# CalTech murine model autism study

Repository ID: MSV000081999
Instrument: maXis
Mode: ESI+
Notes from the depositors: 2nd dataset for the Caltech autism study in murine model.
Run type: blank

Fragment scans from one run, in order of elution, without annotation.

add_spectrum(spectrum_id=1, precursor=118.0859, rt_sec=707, mz_values=[118.086,76.936], intensity_values=[100,8])

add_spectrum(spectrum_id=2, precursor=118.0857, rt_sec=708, mz_values=[118.086,101.060], intensity_values=[100,5])

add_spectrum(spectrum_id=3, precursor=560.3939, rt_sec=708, mz_values=[560.391,448.270,558.375,237.138,197.061,451.249,179.103,282.056,193.136,207.109], intensity_values=[100,17,12,8,7,6,5,5,5,5])

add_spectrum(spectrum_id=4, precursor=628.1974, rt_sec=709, mz_values=[355.070,371.103,373.091,372.098,297.082,285.010,223.063,445.117,282.048,625.586], intensity_values=[100,91,36,36,32,31,29,29,28,26])

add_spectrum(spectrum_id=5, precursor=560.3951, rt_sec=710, mz_values=[560.392,236.128,558.377,334.118,500.368,281.921,317.215,519.553,557.398,360.779], intensity_values=[100,24,18,14,11,10,8,8,7,7])

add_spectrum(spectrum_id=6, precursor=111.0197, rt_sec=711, mz_values=[97.009,100.012,88.004,106.013,97.999,109.015,93.000,101.109,108.874,109.085], intensity_values=[100,59,53,48,35,26,17,13,11,11])

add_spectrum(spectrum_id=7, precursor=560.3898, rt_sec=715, mz_values=[560.391,558.379,386.233,255.140,557.441,305.172,499.366,413.214,184.892,208.133], intensity_values=[100,24,12,10,9,8,7,7,6,6])

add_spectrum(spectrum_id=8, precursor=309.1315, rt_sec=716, mz_values=[309.136,162.904,253.104,235.124,124.107,243.906,269.996,307.307,254.866,307.172], intensity_values=[100,13,12,11,9,9,9,9,9,9])

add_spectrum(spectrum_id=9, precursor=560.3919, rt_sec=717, mz_values=[560.393,558.383,500.362,501.365,162.124,190.124,254.134,305.800,151.122,197.097], intensity_values=[100,11,11,7,5,4,3,3,3,3])

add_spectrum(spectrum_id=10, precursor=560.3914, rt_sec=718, mz_values=[560.394,236.129,448.265,190.129,500.379,558.371,184.893,314.712,449.274,162.122], intensity_values=[100,10,9,8,7,6,6,5,5,4])

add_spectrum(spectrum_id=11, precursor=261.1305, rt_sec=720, mz_values=[261.129,243.890,173.090,221.135,231.913,251.887,204.149,234.894,126.961,230.858], intensity_values=[100,11,9,9,9,8,8,7,6,6])

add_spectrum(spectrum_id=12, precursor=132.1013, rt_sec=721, mz_values=[132.099,86.097,97.012,111.020,109.016,121.965,126.940,98.000,87.099,115.968], intensity_values=[100,88,36,30,18,18,18,16,16,14])

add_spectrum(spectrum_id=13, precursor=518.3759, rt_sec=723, mz_values=[473.316,417.252,474.324,361.189,249.066,518.377,362.197,306.131,475.326,418.262], intensity_values=[100,37,31,28,24,21,20,9,8,7])

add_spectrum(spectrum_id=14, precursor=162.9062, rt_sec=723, mz_values=[162.904,121.038,135.052], intensity_values=[100,9,4])

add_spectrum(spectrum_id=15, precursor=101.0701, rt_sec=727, mz_values=[101.070,83.087], intensity_values=[100,7])

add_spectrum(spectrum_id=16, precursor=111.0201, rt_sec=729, mz_values=[106.015,88.003,109.019,97.012,100.009,78.995,89.000,101.006], intensity_values=[100,68,45,26,23,15,11,8])

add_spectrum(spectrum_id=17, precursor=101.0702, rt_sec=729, mz_values=[101.071,78.999], intensity_values=[100,5])

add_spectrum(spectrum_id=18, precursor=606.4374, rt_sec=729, mz_values=[606.444,258.152,434.298,276.157,235.132,364.181,217.127,603.479,604.380,603.447], intensity_values=[100,39,39,36,34,32,31,28,28,24])

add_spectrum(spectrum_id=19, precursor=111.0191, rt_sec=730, mz_values=[88.003,97.011,106.013,109.020,100.015,91.961,78.998,83.879,88.955,107.011], intensity_values=[100,71,39,31,30,20,17,16,16,15])

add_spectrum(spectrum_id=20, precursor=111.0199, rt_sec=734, mz_values=[97.009,88.005,100.011,106.014,103.964,107.019,78.999,111.017,97.954,99.134], intensity_values=[100,62,40,28,18,14,11,9,6,5])

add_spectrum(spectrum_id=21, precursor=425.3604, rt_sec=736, mz_values=[425.357,378.848,197.922,310.835,365.167,258.120,336.850,90.976,266.277,119.969], intensity_values=[100,8,7,7,6,6,5,5,5,5])

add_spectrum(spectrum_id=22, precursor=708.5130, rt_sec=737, mz_values=[708.512,663.454,439.207,495.272,607.390,551.331,608.386,664.449,184.072,552.329], intensity_values=[100,68,53,47,41,35,26,24,21,19])

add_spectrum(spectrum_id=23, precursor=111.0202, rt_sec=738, mz_values=[88.005,97.009,100.010,109.021,106.014,91.011,95.083,78.999,99.015,101.942], intensity_values=[100,88,44,39,37,21,21,16,15,14])

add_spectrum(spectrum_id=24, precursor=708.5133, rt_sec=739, mz_values=[708.520,551.328,663.450,495.264,607.393,439.204,664.460,184.074,608.404,327.083], intensity_values=[100,61,58,51,48,34,31,23,18,16])

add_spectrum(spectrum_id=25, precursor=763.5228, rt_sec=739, mz_values=[184.073,101.070,760.592,577.522,761.600,185.076,124.999,193.773,284.813,578.530], intensity_values=[100,46,20,11,11,10,8,6,4,4])

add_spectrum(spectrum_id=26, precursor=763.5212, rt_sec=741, mz_values=[184.072,101.070,760.585,763.518,577.521,761.588,102.072,760.494,125.001,760.034], intensity_values=[100,89,23,16,12,10,7,6,5,4])

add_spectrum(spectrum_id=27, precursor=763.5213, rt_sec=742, mz_values=[101.070,184.072,760.590,761.583,763.520,577.519,578.522,185.077,102.072], intensity_values=[100,59,18,9,7,6,5,4,4])

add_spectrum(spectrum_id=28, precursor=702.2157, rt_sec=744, mz_values=[371.101,355.070,445.121,299.063,223.063,225.043,359.028,285.011,356.070,446.121], intensity_values=[100,72,57,56,37,31,27,27,24,24])

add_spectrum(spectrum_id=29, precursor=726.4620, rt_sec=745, mz_values=[685.439,686.441,687.446,551.331,607.383,663.460,439.206,495.266], intensity_values=[100,43,12,4,3,3,3,3])

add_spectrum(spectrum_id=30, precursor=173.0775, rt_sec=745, mz_values=[173.078,130.059,90.977,87.045,151.940], intensity_values=[100,21,11,10,7])
